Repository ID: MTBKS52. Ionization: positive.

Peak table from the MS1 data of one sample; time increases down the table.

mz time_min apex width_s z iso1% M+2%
156.968 6.65 1.2e1 3 - - -
115.969 6.66 1.7e1 4 - - -
241.881 6.66 1.2e1 3 - - -
130.971 6.67 4.5e1 11 - - -
102.097 6.68 2.0e1 3 - - -
143.964 6.68 1.6e1 7 - - -
186.964 6.69 3.7e1 4 - - -
102.092 6.69 2.1e1 4 - - -
142.968 6.70 1.2e1 5 - - -
1705.209 6.70 9.4e0 5 - - -
130.013 6.71 1.3e1 5 - - -
145.958 6.72 9.9e0 8 - - -
159.967 6.73 1.3e1 2 - - -
186.959 6.75 4.4e1 6 - - -
155.001 6.76 3.5e1 6 - - -
115.968 6.77 1.5e1 5 - - -
803.251 6.77 1.0e1 3 - - -
182.984 6.77 2.1e1 5 - - -
201.012 6.78 2.7e1 18 - - -
159.970 6.78 1.2e1 6 - - -
102.094 6.81 2.5e1 7 - - -
331.083 6.82 1.1e1 7 - - -
142.964 6.84 1.4e1 5 - - -
111.523 6.84 1.1e1 8 - - -
110.020 6.85 2.4e1 15 - - -
112.966 6.85 1.3e1 6 - - -
155.003 6.86 3.6e1 7 - - -
111.983 6.89 1.8e1 7 - - -
115.962 6.89 1.6e1 4 - - -
410.212 6.93 1.5e1 4 - - -
130.010 6.93 1.2e1 3 - - -
154.999 6.96 3.8e1 4 - - -
271.071 6.96 1.5e1 4 - - -
114.975 6.97 1.0e1 3 - - -
130.969 6.98 3.9e1 11 - - -
631.148 6.98 1.4e1 5 - - -
185.984 6.99 1.5e1 7 - - -
102.016 6.99 1.0e1 3 - - -
497.152 7.00 5.8e1 5 - - -
616.293 7.00 2.2e1 5 - - -
110.017 7.02 2.3e1 4 - - -
159.970 7.04 1.8e1 9 - - -
184.988 7.04 1.2e1 7 - - -
139.965 7.04 1.1e1 5 - - -
102.092 7.05 1.8e1 5 - - -
426.035 7.06 2.6e1 3 - - -
330.082 7.07 3.1e1 3 - - -
110.021 7.07 2.4e1 9 - - -
112.961 7.07 1.2e1 4 - - -
333.091 7.08 3.7e1 5 - - -
241.888 7.09 1.2e1 4 - - -
142.970 7.09 1.3e1 4 - - -
645.294 7.11 1.8e1 3 - - -
186.960 7.12 3.3e1 6 - - -
1094.503 7.14 3.0e1 4 - - -
908.287 7.14 1.5e1 3 - - -
179.144 7.14 9.1e0 3 - - -
708.380 7.15 5.9e1 4 1 55 -
346.262 7.15 5.9e1 5 - - -
695.407 7.15 3.8e1 6 - - -
475.340 7.15 1.1e1 5 - - -
603.424 7.15 5.6e1 4 1 49 -
311.224 7.15 5.5e1 4 - - -
487.345 7.15 5.3e1 4 - - -
374.294 7.15 5.1e1 7 - - -
159.119 7.15 5.0e1 6 - - -
692.375 7.15 4.2e1 4 - - -
171.110 7.15 2.8e1 4 - - -
706.388 7.15 2.1e1 2 - - -
360.278 7.16 5.8e1 5 1 23 -
235.173 7.16 5.4e1 5 - - -
621.429 7.16 4.8e1 3 - - -
133.104 7.16 3.4e1 4 - - -
1091.498 7.16 3.2e1 3 - - -
135.121 7.16 2.5e1 3 - - -
622.454 7.16 1.5e1 4 - - -
169.980 7.16 1.4e1 4 - - -
163.043 7.16 1.4e1 4 - - -
121.103 7.16 1.2e1 5 - - -
707.372 7.16 1.1e1 4 - - -
107.087 7.17 1.6e1 5 - - -
347.264 7.17 1.5e1 4 - - -
424.165 7.18 2.4e1 5 - - -
557.170 7.19 3.6e1 4 - - -
764.299 7.19 1.4e1 4 - - -
182.990 7.19 1.4e1 3 - - -
497.144 7.20 5.4e1 3 - - -
102.092 7.20 2.3e1 24 - - -
315.233 7.21 1.4e1 5 - - -
297.221 7.23 1.7e1 3 - - -
155.003 7.24 4.0e1 10 - - -
201.015 7.25 2.0e1 7 - - -
100.512 7.26 2.0e1 2 - - -
114.972 7.26 1.4e1 3 - - -
130.011 7.26 1.0e1 5 - - -
143.962 7.28 1.4e1 4 - - -
130.970 7.32 4.8e1 20 - - -
185.988 7.32 1.8e1 9 - - -
111.520 7.32 1.3e1 16 - - -
115.967 7.33 2.1e1 9 - - -
114.970 7.34 1.4e1 5 - - -
117.957 7.34 9.2e0 8 - - -
201.015 7.35 2.3e1 6 - - -
143.965 7.35 1.4e1 4 - - -
145.936 7.37 1.7e1 5 - - -
111.985 7.37 2.4e1 6 - - -
110.019 7.39 2.3e1 14 - - -
130.009 7.39 1.0e1 5 - - -
396.226 7.40 2.8e1 5 - - -
127.041 7.41 1.5e1 5 - - -
182.986 7.42 2.2e1 6 - - -
111.983 7.42 2.0e1 11 - - -
169.982 7.42 1.3e1 4 - - -
142.959 7.43 9.2e0 8 - - -
128.955 7.44 5.7e1 15 - - -
143.964 7.44 1.5e1 3 - - -
158.007 7.48 2.0e1 18 - - -
112.962 7.48 1.7e1 9 - - -
100.509 7.48 2.2e1 15 - - -
599.188 7.48 1.6e1 7 - - -
155.001 7.50 4.1e1 12 - - -
147.118 7.52 5.7e1 4 - - -
211.135 7.53 2.1e1 5 - - -
166.137 7.53 1.1e1 5 - - -
182.980 7.54 1.7e1 4 - - -
115.963 7.54 1.6e1 7 - - -
613.304 7.55 5.5e1 5 - - -
376.314 7.57 4.5e1 7 - - -
167.144 7.57 3.6e1 4 - - -
1044.652 7.57 3.5e1 5 1 74 -
1047.642 7.57 2.5e1 5 - - -
1109.549 7.57 1.4e1 5 - - -
356.056 7.57 1.2e1 2 - - -
678.232 7.57 1.0e1 3 - - -
1097.567 7.58 5.2e1 3 - - -
135.120 7.58 4.8e1 6 - - -
607.455 7.58 4.0e1 3 - - -
699.435 7.58 3.7e1 5 1 38 -
684.473 7.58 3.7e1 3 - - -
171.105 7.58 3.5e1 4 - - -
696.391 7.58 2.8e1 6 1 57 -
125.098 7.58 1.7e1 5 - - -
1068.582 7.58 1.4e1 4 - - -
713.408 7.59 5.3e1 4 - - -
1100.568 7.59 3.8e1 4 1 50 -
721.407 7.59 3.1e1 3 - - -
626.483 7.59 2.8e1 3 - - -
121.106 7.59 1.3e1 5 - - -
724.399 7.59 1.2e1 3 - - -
767.320 7.59 1.2e1 4 - - -
882.475 7.59 1.0e1 2 - - -
369.203 7.59 5.2e1 4 - - -
130.968 7.59 4.1e1 7 - - -
151.114 7.59 3.2e1 6 - - -
165.127 7.59 3.0e1 3 - - -
481.318 7.59 2.6e1 5 - - -
779.304 7.59 1.7e1 4 - - -
107.087 7.62 1.6e1 8 - - -
111.086 7.62 1.4e1 4 - - -
383.186 7.62 1.3e1 4 - - -
267.075 7.64 3.6e1 3 - - -
158.005 7.64 9.7e0 5 - - -
115.966 7.64 1.3e1 6 - - -
135.118 7.67 4.4e1 5 1 14 -
480.233 7.67 3.8e1 5 1 45 -
751.322 7.67 1.4e1 5 - - -
297.105 7.67 1.1e1 5 - - -
133.103 7.68 5.4e1 10 - - -
749.307 7.68 4.9e1 5 - - -
750.304 7.68 3.9e1 4 - - -
215.170 7.68 1.9e1 4 - - -
115.076 7.68 1.3e1 4 - - -
449.271 7.68 1.0e1 4 - - -
119.088 7.69 5.9e1 5 - - -
273.084 7.69 5.0e1 5 - - -
137.135 7.69 4.8e1 4 - - -
198.164 7.69 3.0e1 4 - - -
452.224 7.69 3.0e1 6 - - -
237.152 7.70 3.1e1 5 - - -
105.072 7.70 2.2e1 7 - - -
753.324 7.70 1.2e1 3 - - -
162.135 7.70 5.7e1 4 - - -
272.095 7.70 2.9e1 3 - - -
121.100 7.70 2.6e1 7 - - -
130.968 7.71 3.3e1 2 - - -
536.161 7.71 1.9e1 8 - - -
123.079 7.71 1.4e1 6 - - -
137.097 7.71 1.3e1 2 - - -
112.966 7.72 1.7e1 4 - - -
182.980 7.75 1.9e1 4 - - -
158.001 7.75 1.4e1 4 - - -
111.519 7.75 1.3e1 3 - - -
111.982 7.76 1.7e1 5 - - -
566.320 7.77 1.1e1 4 - - -
114.973 7.78 9.4e0 3 - - -
155.001 7.80 4.1e1 9 - - -
112.956 7.81 1.3e1 6 - - -
143.965 7.81 1.6e1 8 - - -
172.002 7.81 9.5e0 6 - - -
201.012 7.82 2.3e1 6 - - -
115.967 7.83 1.7e1 8 - - -
145.937 7.85 2.0e1 4 - - -
185.994 7.85 1.5e1 5 - - -
142.962 7.85 9.7e0 5 - - -
102.090 7.86 2.2e1 3 - - -
169.980 7.86 1.5e1 7 - - -
236.945 7.88 9.6e0 5 - - -
159.968 7.89 1.4e1 2 - - -
186.961 7.90 3.8e1 5 - - -
113.016 7.90 1.3e1 5 - - -
158.010 7.91 1.4e1 6 - - -
684.273 7.91 1.4e1 3 - - -
680.279 7.92 2.6e1 8 - - -
139.985 7.92 2.3e1 5 - - -
258.237 7.92 1.7e1 3 - - -
171.995 7.92 1.1e1 8 - - -
257.231 7.92 5.6e1 6 - - -
607.314 7.92 3.5e1 5 - - -
532.308 7.92 2.9e1 8 - - -
602.360 7.92 2.9e1 6 - - -
683.289 7.92 1.1e1 8 - - -
283.244 7.93 4.3e1 8 - - -
513.292 7.93 2.4e1 3 - - -
641.259 7.93 2.3e1 7 - - -
698.284 7.93 1.3e1 5 - - -
603.354 7.93 1.2e1 4 - - -
637.239 7.94 2.3e1 4 - - -
485.296 7.94 2.2e1 8 - - -
299.241 7.95 2.8e1 8 - - -
114.970 7.96 1.5e1 5 - - -
249.063 7.96 1.0e1 6 - - -
513.287 7.97 2.8e1 5 - - -
565.298 7.97 2.0e1 5 - - -
185.990 7.97 1.6e1 20 - - -
112.960 7.97 1.5e1 4 - - -
449.277 7.97 1.3e1 4 - - -
128.954 7.97 5.7e1 20 - - -
566.307 7.97 1.3e1 7 - - -
684.269 7.97 1.1e1 3 - - -
111.520 7.99 1.9e1 5 - - -
102.093 7.99 1.9e1 7 - - -
130.969 8.00 5.0e1 37 - - -
110.019 8.00 3.1e1 50 - - -
115.965 8.00 1.7e1 4 - - -
112.018 8.01 4.1e1 23 - - -
312.125 8.01 1.1e1 3 - - -
171.996 8.04 1.5e1 4 - - -
154.999 8.06 4.2e1 11 - - -
241.889 8.07 2.1e1 4 - - -
111.982 8.08 1.9e1 18 - - -
143.962 8.08 2.0e1 5 - - -
485.284 8.08 1.2e1 3 - - -
155.005 8.09 3.5e1 4 - - -
182.987 8.11 2.6e1 6 - - -
102.093 8.13 2.0e1 6 - - -
112.519 8.14 1.1e1 9 - - -
114.975 8.14 9.5e0 4 - - -
102.096 8.16 1.5e1 4 - - -
128.957 8.17 4.8e1 5 - - -
169.980 8.17 2.2e1 8 - - -
111.983 8.19 2.0e1 4 - - -
201.010 8.20 2.6e1 10 - - -
114.971 8.22 1.5e1 4 - - -
112.964 8.23 1.4e1 3 - - -
158.005 8.25 1.9e1 3 - - -
211.173 8.25 1.2e1 6 - - -
185.983 8.26 1.8e1 7 - - -
159.973 8.27 1.5e1 7 - - -
111.519 8.27 1.1e1 4 - - -
186.961 8.28 4.6e1 13 - - -
112.964 8.29 1.1e1 4 - - -
228.197 8.30 4.7e1 8 - - -
115.966 8.30 1.9e1 8 - - -
169.977 8.30 1.2e1 5 - - -
185.986 8.31 1.8e1 6 - - -
241.887 8.32 2.0e1 4 - - -
467.271 8.34 1.8e1 3 - - -
145.944 8.34 1.6e1 4 - - -
158.007 8.35 1.6e1 11 - - -
193.162 8.35 1.0e1 8 - - -
139.992 8.35 1.6e1 9 - - -
102.093 8.38 1.8e1 21 - - -
112.961 8.40 1.3e1 4 - - -
258.895 8.40 1.0e1 5 - - -
547.300 8.41 1.5e1 3 - - -
114.971 8.41 1.2e1 15 - - -
128.954 8.42 4.9e1 60 - - -
185.990 8.42 1.8e1 4 - - -
130.971 8.43 4.5e1 8 - - -
155.006 8.44 3.0e1 5 - - -
145.957 8.44 1.3e1 5 - - -
485.289 8.44 1.0e1 2 - - -
182.988 8.45 2.3e1 4 - - -
303.893 8.49 1.0e1 6 - - -
547.292 8.51 1.4e1 4 - - -
115.966 8.52 2.0e1 5 - - -
182.987 8.52 2.9e1 5 - - -
112.963 8.52 1.6e1 7 - - -
130.013 8.53 1.4e1 7 - - -
387.187 8.56 1.5e1 8 - - -
142.966 8.56 1.5e1 5 - - -
145.958 8.57 1.2e1 5 - - -
186.962 8.58 4.5e1 12 - - -
201.008 8.61 2.6e1 5 - - -
111.980 8.61 2.3e1 5 - - -
113.060 8.61 1.0e1 5 - - -
130.013 8.64 1.1e1 3 - - -
115.967 8.67 2.2e1 17 - - -
201.017 8.68 3.0e1 4 - - -
102.091 8.70 2.1e1 14 - - -
111.522 8.71 2.0e1 6 - - -
185.994 8.71 1.4e1 4 - - -
171.993 8.71 1.2e1 5 - - -
186.963 8.72 3.6e1 6 - - -
130.969 8.74 4.4e1 23 - - -
112.962 8.74 1.8e1 5 - - -
147.969 8.74 1.1e1 2 - - -
112.519 8.76 1.3e1 5 - - -
111.988 8.77 2.1e1 3 - - -
112.017 8.79 4.8e1 44 - - -
186.963 8.79 3.9e1 6 - - -
112.966 8.79 1.9e1 5 - - -
128.957 8.80 4.1e1 4 - - -
110.020 8.80 3.1e1 6 - - -
159.969 8.80 1.6e1 6 - - -
145.963 8.82 1.0e1 8 - - -
117.957 8.83 1.0e1 4 - - -
114.973 8.83 9.6e0 4 - - -
100.510 8.84 3.1e1 39 - - -
112.019 8.85 4.4e1 2 - - -
201.011 8.85 2.9e1 7 - - -
158.011 8.86 1.5e1 10 - - -
130.968 8.87 4.6e1 28 - - -
182.984 8.87 2.9e1 4 - - -
159.971 8.87 1.6e1 3 - - -
275.204 8.88 2.6e1 3 - - -
111.521 8.89 1.9e1 10 - - -
184.993 8.90 1.6e1 5 - - -
158.005 8.90 2.0e1 3 - - -
102.095 8.92 1.6e1 7 - - -
110.018 8.94 3.1e1 10 - - -
275.211 8.95 2.5e1 5 - - -
185.988 8.95 2.3e1 3 - - -
113.017 8.95 1.2e1 7 - - -
293.229 8.95 1.0e1 5 - - -
112.018 8.96 4.7e1 12 - - -
143.960 8.96 1.3e1 6 - - -
337.281 8.96 1.2e1 4 - - -
145.931 8.97 1.2e1 6 - - -
171.998 8.97 1.1e1 7 - - -
155.000 8.98 3.6e1 11 - - -
201.010 8.98 2.6e1 5 - - -
184.988 8.99 1.7e1 10 - - -
159.974 9.00 1.2e1 6 - - -
158.008 9.01 1.7e1 5 - - -
114.973 9.01 1.3e1 5 - - -
111.983 9.02 2.4e1 11 - - -
241.893 9.02 2.0e1 5 - - -
130.012 9.02 1.1e1 13 - - -
112.963 9.04 1.2e1 6 - - -
366.046 9.05 2.6e1 7 - - -
487.111 9.06 3.2e1 10 - - -
489.242 9.06 3.1e1 6 - - -
795.340 9.06 2.7e1 7 - - -
440.099 9.06 2.0e1 6 - - -
795.361 9.07 3.4e1 4 - - -
410.165 9.07 3.4e1 4 - - -
489.113 9.07 2.9e1 3 - - -
101.071 9.07 1.3e1 2 - - -
149.025 9.07 1.1e1 3 - - -
119.051 9.07 1.0e1 4 - - -
433.245 9.07 5.3e1 5 - - -
486.106 9.07 5.3e1 7 - - -
486.097 9.08 6.0e1 9 - - -
281.109 9.08 4.3e1 9 - - -
369.177 9.08 3.8e1 6 - - -
488.272 9.08 2.5e1 5 - - -
826.251 9.08 1.7e1 3 - - -
247.012 9.08 1.5e1 3 - - -
792.385 9.08 1.2e1 4 - - -
476.259 9.09 1.0e1 6 - - -
410.174 9.10 2.9e1 9 - - -
114.971 9.11 1.2e1 7 - - -
201.012 9.12 2.4e1 4 - - -
288.293 9.12 1.2e1 4 - - -
795.355 9.14 2.1e1 3 - - -
369.175 9.15 3.0e1 6 - - -
826.271 9.15 1.2e1 6 - - -
122.073 9.15 1.1e1 5 - - -
425.146 9.18 2.6e1 9 - - -
102.091 9.18 2.5e1 12 - - -
182.982 9.18 2.3e1 5 - - -
143.962 9.18 1.7e1 18 - - -
795.338 9.18 2.2e1 4 - - -
288.296 9.19 1.5e1 4 - - -
147.065 9.19 1.3e1 3 - - -
389.194 9.20 5.2e1 11 - - -
171.990 9.20 1.2e1 5 - - -
141.005 9.20 1.0e1 4 - - -
115.967 9.22 2.3e1 45 - - -
